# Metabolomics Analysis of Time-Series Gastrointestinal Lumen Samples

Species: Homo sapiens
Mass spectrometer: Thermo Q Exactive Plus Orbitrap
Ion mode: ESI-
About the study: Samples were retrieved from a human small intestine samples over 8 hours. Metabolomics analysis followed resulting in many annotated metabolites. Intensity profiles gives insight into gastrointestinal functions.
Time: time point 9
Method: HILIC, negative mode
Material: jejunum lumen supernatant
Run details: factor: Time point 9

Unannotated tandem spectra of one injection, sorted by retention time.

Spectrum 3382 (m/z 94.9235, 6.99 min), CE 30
Product m/z,I(rel)
74.898,115
76.968,454
82.969,113
94.923,999

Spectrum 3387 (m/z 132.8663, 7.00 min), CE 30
Product m/z,I(rel)
111.037,14
132.866,999

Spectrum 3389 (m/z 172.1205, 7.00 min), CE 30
Product m/z,I(rel)
73.014,324
106.119,18
154.088,999
172.120,970

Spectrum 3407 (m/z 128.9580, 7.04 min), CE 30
Product m/z,I(rel)
52.401,949
52.551,999
77.746,949

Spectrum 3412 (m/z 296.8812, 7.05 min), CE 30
Product m/z,I(rel)
61.537,32
69.896,34
72.788,29
115.289,31
128.958,999
199.579,137
209.167,38

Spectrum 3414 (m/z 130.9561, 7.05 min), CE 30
Product m/z,I(rel)
50.524,770
58.363,717
63.589,831
67.999,815
78.384,928
86.316,879
96.862,828
111.342,739
114.972,999

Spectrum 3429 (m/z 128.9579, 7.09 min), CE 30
Product m/z,I(rel)
52.016,951
59.431,891
61.554,900
90.315,999
123.559,979

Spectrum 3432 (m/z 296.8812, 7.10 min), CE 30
Product m/z,I(rel)
109.798,32
128.958,999
176.366,33
199.574,109
237.513,35

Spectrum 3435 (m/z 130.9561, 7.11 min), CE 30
Product m/z,I(rel)
76.835,999
85.992,794

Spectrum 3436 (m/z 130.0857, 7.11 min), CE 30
Product m/z,I(rel)
78.958,48
82.982,38
89.065,38
130.086,999

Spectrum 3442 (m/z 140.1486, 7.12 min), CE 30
Product m/z,I(rel)
55.702,52
55.942,56
56.876,67
59.536,54
77.011,61
115.576,59
140.149,999

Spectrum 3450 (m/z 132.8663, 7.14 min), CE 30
Product m/z,I(rel)
71.735,20
85.591,19
99.936,21
122.202,23
132.866,999

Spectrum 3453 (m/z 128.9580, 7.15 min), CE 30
Product m/z,I(rel)
52.922,871
64.004,907
69.927,789
73.073,791
77.096,922
78.061,798
82.015,999
97.008,891
125.100,884
126.157,954

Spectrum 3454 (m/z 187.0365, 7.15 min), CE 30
Product m/z,I(rel)
80.142,999
93.955,890

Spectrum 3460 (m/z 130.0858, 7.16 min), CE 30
Product m/z,I(rel)
51.889,100
52.823,112
58.506,107
66.235,118
89.121,113
130.086,999

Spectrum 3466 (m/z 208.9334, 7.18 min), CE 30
Product m/z,I(rel)
55.728,658
84.974,756
172.957,961
201.740,999

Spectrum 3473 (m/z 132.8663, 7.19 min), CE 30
Product m/z,I(rel)
55.177,13
70.690,12
80.288,15
132.866,999

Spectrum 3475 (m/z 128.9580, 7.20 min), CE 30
Product m/z,I(rel)
52.676,999
62.552,827
64.258,792
105.873,846

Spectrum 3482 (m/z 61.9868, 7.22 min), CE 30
Product m/z,I(rel)
61.987,999

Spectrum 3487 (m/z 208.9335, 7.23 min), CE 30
Product m/z,I(rel)
54.944,956
64.974,999
135.901,858
164.198,986
170.060,942

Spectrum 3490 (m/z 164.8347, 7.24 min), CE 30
Product m/z,I(rel)
75.007,95
116.090,17
121.028,145
122.855,19
136.932,22
164.835,999

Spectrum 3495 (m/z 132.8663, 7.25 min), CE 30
Product m/z,I(rel)
50.262,12
79.205,13
91.456,13
101.686,12
125.151,13
132.866,999

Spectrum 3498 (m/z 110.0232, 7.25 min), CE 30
Product m/z,I(rel)
66.033,84
72.948,90
89.051,92
110.023,999

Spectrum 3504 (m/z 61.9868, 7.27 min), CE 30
Product m/z,I(rel)
61.987,999

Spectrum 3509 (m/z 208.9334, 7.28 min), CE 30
Product m/z,I(rel)
52.912,590
57.247,599
89.598,705
131.825,619
201.725,999

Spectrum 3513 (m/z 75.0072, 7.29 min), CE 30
Product m/z,I(rel)
54.921,49
62.845,40
69.036,53
75.007,999

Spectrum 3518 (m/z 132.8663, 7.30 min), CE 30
Product m/z,I(rel)
50.111,22
78.633,20
115.002,34
132.866,999

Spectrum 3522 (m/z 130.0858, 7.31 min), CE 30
Product m/z,I(rel)
58.360,141
88.724,125
94.653,136
130.086,999

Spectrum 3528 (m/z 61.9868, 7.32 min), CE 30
Product m/z,I(rel)
61.987,999

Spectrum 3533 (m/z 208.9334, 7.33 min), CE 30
Product m/z,I(rel)
124.206,963
155.189,755
201.721,999

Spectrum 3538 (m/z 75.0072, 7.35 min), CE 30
Product m/z,I(rel)
56.745,43
75.007,999

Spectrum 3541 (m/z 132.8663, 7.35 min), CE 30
Product m/z,I(rel)
51.750,17
51.827,15
101.473,14
111.437,19
132.866,999

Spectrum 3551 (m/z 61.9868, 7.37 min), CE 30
Product m/z,I(rel)
61.987,999

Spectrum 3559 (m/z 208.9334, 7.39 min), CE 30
Product m/z,I(rel)
72.016,621
143.916,999
172.955,774

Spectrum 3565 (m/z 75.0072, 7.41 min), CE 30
Product m/z,I(rel)
54.100,34
55.455,39
75.007,999

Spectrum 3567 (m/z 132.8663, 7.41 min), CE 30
Product m/z,I(rel)
65.591,16
132.866,999

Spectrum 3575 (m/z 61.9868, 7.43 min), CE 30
Product m/z,I(rel)
61.987,999

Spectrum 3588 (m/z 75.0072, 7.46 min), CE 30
Product m/z,I(rel)
53.148,45
58.191,49
64.062,47
72.991,51
75.007,999

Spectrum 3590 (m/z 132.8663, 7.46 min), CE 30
Product m/z,I(rel)
58.061,19
71.012,18
74.994,17
123.915,18
132.866,999

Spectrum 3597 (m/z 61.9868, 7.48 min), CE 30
Product m/z,I(rel)
61.987,999

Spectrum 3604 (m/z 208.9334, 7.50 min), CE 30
Product m/z,I(rel)
59.851,801
88.843,712
172.957,999

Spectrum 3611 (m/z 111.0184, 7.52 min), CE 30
Product m/z,I(rel)
51.611,77
57.890,76
59.717,80
67.029,159
71.250,70
75.844,75
111.018,999

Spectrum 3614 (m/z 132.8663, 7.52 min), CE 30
Product m/z,I(rel)
50.861,20
51.722,19
70.430,20
71.012,21
108.142,21
109.285,20
124.448,18
132.866,999

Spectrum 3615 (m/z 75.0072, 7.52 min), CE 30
Product m/z,I(rel)
55.292,35
55.943,33
56.843,33
58.866,37
64.037,33
65.147,34
67.643,38
69.558,34
69.719,36
75.007,999

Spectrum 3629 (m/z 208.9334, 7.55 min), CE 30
Product m/z,I(rel)
51.236,444
52.479,569
56.205,600
58.770,525
85.155,534
91.067,551
161.393,505
201.733,999

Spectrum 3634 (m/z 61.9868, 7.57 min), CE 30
Product m/z,I(rel)
61.987,999

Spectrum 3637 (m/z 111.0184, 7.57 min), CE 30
Product m/z,I(rel)
50.031,121
52.025,134
102.011,137
111.019,999

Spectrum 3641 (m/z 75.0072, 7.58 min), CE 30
Product m/z,I(rel)
52.120,37
58.729,42
70.150,44
75.007,999

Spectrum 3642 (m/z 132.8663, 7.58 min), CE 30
Product m/z,I(rel)
71.012,26
71.032,24
111.111,22
132.866,999

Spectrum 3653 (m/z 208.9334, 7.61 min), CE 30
Product m/z,I(rel)
55.206,584
70.166,660
90.718,686
114.786,686
137.835,999
172.957,793
174.734,709

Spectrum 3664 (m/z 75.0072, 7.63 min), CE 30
Product m/z,I(rel)
54.982,36
63.050,40
72.992,46
75.007,999

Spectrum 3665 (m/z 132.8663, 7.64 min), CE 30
Product m/z,I(rel)
71.012,38
90.076,30
132.866,999

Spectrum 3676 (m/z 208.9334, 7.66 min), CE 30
Product m/z,I(rel)
65.064,149
108.044,999
123.056,110
165.066,178

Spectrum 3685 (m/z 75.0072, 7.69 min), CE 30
Product m/z,I(rel)
52.015,30
54.862,34
60.399,27
71.285,31
73.477,33
75.007,999

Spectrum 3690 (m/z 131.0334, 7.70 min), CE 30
Product m/z,I(rel)
57.068,155
85.028,999
89.030,167
131.033,233

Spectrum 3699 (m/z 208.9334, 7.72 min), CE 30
Product m/z,I(rel)
53.001,693
71.699,606
91.190,625
201.722,999

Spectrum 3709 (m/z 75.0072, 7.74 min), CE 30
Product m/z,I(rel)
75.007,999

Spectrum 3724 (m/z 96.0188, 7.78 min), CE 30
Product m/z,I(rel)
58.051,79
69.008,999
70.008,81
78.057,81
96.019,378

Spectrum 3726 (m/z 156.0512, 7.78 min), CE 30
Product m/z,I(rel)
57.401,35
63.123,35
69.489,45
96.019,999
107.729,44
113.045,66
117.923,41

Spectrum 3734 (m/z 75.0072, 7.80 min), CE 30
Product m/z,I(rel)
67.421,31
75.007,999

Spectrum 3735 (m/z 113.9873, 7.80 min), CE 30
Product m/z,I(rel)
58.634,743
83.523,817
99.626,799
111.944,999

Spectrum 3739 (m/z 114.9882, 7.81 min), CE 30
Product m/z,I(rel)
54.080,823
57.060,842
58.030,911
59.954,812
59.964,999
69.066,925
81.965,961
82.869,926
86.904,933
101.133,943

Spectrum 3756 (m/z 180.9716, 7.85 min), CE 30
Product m/z,I(rel)
59.012,42
71.012,40
89.023,27
101.023,38
112.984,999

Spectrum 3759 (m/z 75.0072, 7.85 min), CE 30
Product m/z,I(rel)
69.992,44
75.007,999

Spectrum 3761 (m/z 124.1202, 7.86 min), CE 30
Product m/z,I(rel)
53.853,152
65.426,181
72.039,157
122.614,202
124.121,999

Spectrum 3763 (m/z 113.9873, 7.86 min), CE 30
Product m/z,I(rel)
50.143,999
55.352,835
60.185,820

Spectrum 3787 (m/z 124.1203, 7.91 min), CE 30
Product m/z,I(rel)
69.933,78
71.389,76
77.311,83
79.858,82
95.468,86
110.972,74
124.120,999

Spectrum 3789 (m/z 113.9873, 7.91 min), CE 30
Product m/z,I(rel)
53.114,786
85.792,999
95.576,738
104.318,849
107.778,749

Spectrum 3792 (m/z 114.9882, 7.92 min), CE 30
Product m/z,I(rel)
61.347,999
82.181,878
112.455,950

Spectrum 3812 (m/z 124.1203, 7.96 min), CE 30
Product m/z,I(rel)
54.535,63
62.853,65
65.738,74
68.583,66
124.120,999

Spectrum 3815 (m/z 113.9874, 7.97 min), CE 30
Product m/z,I(rel)
52.557,999
55.482,819
62.273,815
86.632,816
90.166,934
102.549,873
103.825,968

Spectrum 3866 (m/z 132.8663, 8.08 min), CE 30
Product m/z,I(rel)
71.012,58
87.044,63
132.866,999

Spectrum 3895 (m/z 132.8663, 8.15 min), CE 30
Product m/z,I(rel)
54.964,27
71.012,43
87.044,119
132.866,999

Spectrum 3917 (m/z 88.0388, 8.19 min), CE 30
Product m/z,I(rel)
54.198,29
76.787,25
88.039,999

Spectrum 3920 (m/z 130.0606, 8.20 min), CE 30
Product m/z,I(rel)
58.204,137
73.743,127
81.718,149
88.039,999
109.959,149
113.179,137

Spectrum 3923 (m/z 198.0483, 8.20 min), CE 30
Product m/z,I(rel)
85.043,13
88.039,999
112.050,16
130.061,277
156.026,18
180.011,98
181.019,18

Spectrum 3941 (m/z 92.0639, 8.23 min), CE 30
Product m/z,I(rel)
65.013,55
92.064,999

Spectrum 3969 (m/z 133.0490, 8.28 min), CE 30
Product m/z,I(rel)
67.025,493
71.012,999
87.043,675
133.049,686

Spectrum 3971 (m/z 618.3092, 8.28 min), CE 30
Product m/z,I(rel)
116.070,140
167.081,64
240.110,69
258.120,360
288.130,153
343.196,49
400.218,65
544.272,363
574.282,779
618.308,999

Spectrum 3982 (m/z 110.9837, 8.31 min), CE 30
Product m/z,I(rel)
78.917,28
78.957,999
100.498,32

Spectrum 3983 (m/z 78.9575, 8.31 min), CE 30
Product m/z,I(rel)
78.918,11
78.957,999

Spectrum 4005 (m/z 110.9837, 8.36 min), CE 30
Product m/z,I(rel)
64.209,13
76.151,14
78.957,999
93.441,14
107.061,15
110.983,16

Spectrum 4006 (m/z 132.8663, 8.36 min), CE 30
Product m/z,I(rel)
71.012,34
87.044,32
132.866,999

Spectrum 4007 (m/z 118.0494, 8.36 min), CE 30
Product m/z,I(rel)
72.007,358
74.023,999
74.046,56
105.011,54
118.050,82

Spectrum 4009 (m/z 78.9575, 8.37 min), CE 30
Product m/z,I(rel)
78.957,999

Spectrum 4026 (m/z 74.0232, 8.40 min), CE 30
Product m/z,I(rel)
74.023,999

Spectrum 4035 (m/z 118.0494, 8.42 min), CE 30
Product m/z,I(rel)
72.008,432
74.023,999
99.879,18
118.049,174

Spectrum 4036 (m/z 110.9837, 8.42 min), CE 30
Product m/z,I(rel)
54.123,26
54.132,27
54.651,28
78.957,999

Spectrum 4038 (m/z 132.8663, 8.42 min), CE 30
Product m/z,I(rel)
52.982,23
62.026,23
71.012,33
77.890,23
87.043,29
111.887,24
115.002,26
129.832,24
132.866,999

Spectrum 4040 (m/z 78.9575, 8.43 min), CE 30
Product m/z,I(rel)
68.265,16
75.214,16
78.957,999

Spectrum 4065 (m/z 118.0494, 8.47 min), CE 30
Product m/z,I(rel)
72.008,499
74.023,999
118.049,111

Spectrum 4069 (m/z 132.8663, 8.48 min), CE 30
Product m/z,I(rel)
71.012,41
94.046,26
115.002,31
132.866,999

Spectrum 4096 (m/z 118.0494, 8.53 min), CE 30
Product m/z,I(rel)
72.008,221
74.023,999
100.925,190

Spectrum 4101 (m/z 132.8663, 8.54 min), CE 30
Product m/z,I(rel)
57.650,25
72.302,32
85.448,32
94.680,26
96.198,27
127.361,26
132.866,999

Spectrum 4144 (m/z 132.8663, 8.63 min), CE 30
Product m/z,I(rel)
99.046,26
105.940,26
132.866,999

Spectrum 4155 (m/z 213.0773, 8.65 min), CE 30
Product m/z,I(rel)
63.961,27
64.969,112
93.027,13
113.034,17
126.054,18
141.000,15
149.115,94
213.077,999

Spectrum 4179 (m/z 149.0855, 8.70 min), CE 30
Product m/z,I(rel)
59.012,999
125.075,274
130.068,339
131.074,311
149.085,414

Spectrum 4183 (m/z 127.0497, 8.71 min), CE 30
Product m/z,I(rel)
83.282,89
102.519,94
106.348,97
119.122,93
123.634,94
127.050,999

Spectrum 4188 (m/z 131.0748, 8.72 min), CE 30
Product m/z,I(rel)
56.273,131
66.971,143
131.075,999

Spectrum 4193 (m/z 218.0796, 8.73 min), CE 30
Product m/z,I(rel)
50.715,18
50.960,15
51.818,18
75.266,19
131.075,84
150.092,999
